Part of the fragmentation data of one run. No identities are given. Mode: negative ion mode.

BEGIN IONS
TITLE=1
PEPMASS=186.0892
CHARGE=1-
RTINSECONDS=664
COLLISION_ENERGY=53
57.0455 556
101.0732 999
109.0203 626
112.8861 548
128.8509 575
140.8162 610
168.0779 671
END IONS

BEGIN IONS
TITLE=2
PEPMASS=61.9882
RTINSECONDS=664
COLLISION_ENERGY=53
56.9727 6
61.9883 999
END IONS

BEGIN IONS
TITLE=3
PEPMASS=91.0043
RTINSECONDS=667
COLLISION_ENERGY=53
52.6786 999
70.6880 907
END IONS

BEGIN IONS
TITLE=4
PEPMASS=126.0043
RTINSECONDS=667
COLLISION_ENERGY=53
81.9536 999
81.9612 134
126.0046 437
END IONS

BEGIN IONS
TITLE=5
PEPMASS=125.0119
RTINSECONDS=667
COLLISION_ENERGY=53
79.9577 999
80.9572 304
80.9618 40
125.0131 426
END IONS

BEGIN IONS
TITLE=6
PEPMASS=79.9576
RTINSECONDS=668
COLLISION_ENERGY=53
79.9577 999
END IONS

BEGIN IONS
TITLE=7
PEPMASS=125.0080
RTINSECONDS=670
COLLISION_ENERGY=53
79.9578 999
80.9573 289
END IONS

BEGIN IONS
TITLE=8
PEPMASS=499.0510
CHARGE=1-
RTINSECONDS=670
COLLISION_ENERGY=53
79.9578 906
96.9020 63
124.0087 999
192.1743 64
214.7940 77
249.0222 147
297.2896 65
END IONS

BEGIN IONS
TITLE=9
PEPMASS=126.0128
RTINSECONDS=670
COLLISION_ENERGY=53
81.9537 999
81.9612 135
126.0131 73
END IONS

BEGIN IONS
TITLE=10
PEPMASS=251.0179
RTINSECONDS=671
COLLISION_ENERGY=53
51.0262 112
79.9578 607
81.9537 791
87.9848 148
124.0085 999
126.0046 953
126.0124 178
197.9598 145
END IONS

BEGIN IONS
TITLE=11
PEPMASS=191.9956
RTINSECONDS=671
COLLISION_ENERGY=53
79.9577 999
91.9728 112
118.9225 38
124.0087 622
END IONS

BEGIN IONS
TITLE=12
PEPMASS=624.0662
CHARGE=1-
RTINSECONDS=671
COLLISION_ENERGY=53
79.9578 847
83.0278 104
115.9360 99
124.0086 999
238.2305 111
320.0647 127
328.7722 112
499.0538 113
END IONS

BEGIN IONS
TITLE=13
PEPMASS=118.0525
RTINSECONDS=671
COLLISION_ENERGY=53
62.0676 67
65.8962 63
72.0091 598
74.0249 999
118.0523 359
END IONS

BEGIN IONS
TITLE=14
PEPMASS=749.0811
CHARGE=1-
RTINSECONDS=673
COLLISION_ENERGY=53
59.0191 425
79.9579 634
91.9740 716
124.0086 999
135.1512 405
166.7997 379
240.9491 437
392.9879 349
570.3566 407
624.1469 461
END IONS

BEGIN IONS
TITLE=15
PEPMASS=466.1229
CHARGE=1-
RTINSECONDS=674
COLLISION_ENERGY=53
79.9578 999
124.0087 707
226.2006 32
257.9248 32
466.1255 35
END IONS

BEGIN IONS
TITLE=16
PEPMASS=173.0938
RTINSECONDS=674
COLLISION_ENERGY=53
58.0295 75
76.9708 95
91.9724 135
173.0942 999
END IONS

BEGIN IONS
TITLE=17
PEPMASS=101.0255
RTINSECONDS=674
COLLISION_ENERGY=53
59.0137 817
61.9014 463
73.0297 999
86.0848 393
END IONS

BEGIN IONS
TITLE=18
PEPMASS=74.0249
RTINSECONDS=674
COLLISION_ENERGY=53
58.3791 25
61.7682 22
67.2307 21
74.0249 999
END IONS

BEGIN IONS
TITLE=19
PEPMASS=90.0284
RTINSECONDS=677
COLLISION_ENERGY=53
50.2406 28
52.9762 35
67.6954 41
90.0284 999
END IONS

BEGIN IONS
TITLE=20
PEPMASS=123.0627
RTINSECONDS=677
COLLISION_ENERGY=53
75.0131 615
77.0288 999
79.9578 102
123.0628 415
END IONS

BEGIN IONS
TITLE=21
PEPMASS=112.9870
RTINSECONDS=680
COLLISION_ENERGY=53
68.9959 999
71.2836 130
83.4174 144
85.0301 298
104.9002 134
111.2365 127
END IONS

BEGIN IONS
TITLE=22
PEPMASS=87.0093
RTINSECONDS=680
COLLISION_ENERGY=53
50.0117 132
51.8387 134
52.6962 160
66.7846 155
85.0441 153
87.0093 999
END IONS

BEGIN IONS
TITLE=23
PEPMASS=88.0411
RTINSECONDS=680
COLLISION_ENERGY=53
55.0886 15
68.2809 18
72.9903 17
76.0921 16
88.0410 999
END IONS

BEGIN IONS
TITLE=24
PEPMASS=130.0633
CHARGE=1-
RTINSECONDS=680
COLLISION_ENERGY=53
71.0138 22
88.0410 999
128.0363 40
END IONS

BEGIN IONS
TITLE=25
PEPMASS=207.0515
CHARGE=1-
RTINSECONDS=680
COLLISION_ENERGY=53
53.9803 854
66.9658 815
67.0474 759
115.9022 999
124.1583 873
END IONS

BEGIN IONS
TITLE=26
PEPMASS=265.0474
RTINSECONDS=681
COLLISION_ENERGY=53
54.3940 63
56.8155 77
71.8012 65
71.8597 84
72.4602 70
79.9576 999
124.0087 711
174.5553 88
182.7039 102
182.7249 77
228.6971 91
END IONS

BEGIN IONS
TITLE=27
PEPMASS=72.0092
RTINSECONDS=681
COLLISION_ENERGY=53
52.4114 932
66.3573 999
END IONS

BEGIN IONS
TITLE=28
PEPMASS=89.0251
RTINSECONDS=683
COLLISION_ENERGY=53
71.0139 31
87.0095 24
89.0251 999
END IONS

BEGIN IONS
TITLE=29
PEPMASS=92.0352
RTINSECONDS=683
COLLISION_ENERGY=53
53.1353 69
60.0978 80
61.6274 81
64.1510 75
65.0224 99
65.6795 81
66.3126 79
67.3454 69
82.5977 102
92.0352 999
END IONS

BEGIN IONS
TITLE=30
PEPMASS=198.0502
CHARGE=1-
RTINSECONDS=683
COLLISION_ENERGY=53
88.0410 999
112.0532 27
130.0635 146
END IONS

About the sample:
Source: Rattus norvegicus
Mass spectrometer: Thermo Q Exactive Orbitrap
Sample: dose: 15 mg/kg/day; time: 3 weeks treatment; material: serum; health: control (group housed); treatment: fluoxetine; group: Control
Dataset: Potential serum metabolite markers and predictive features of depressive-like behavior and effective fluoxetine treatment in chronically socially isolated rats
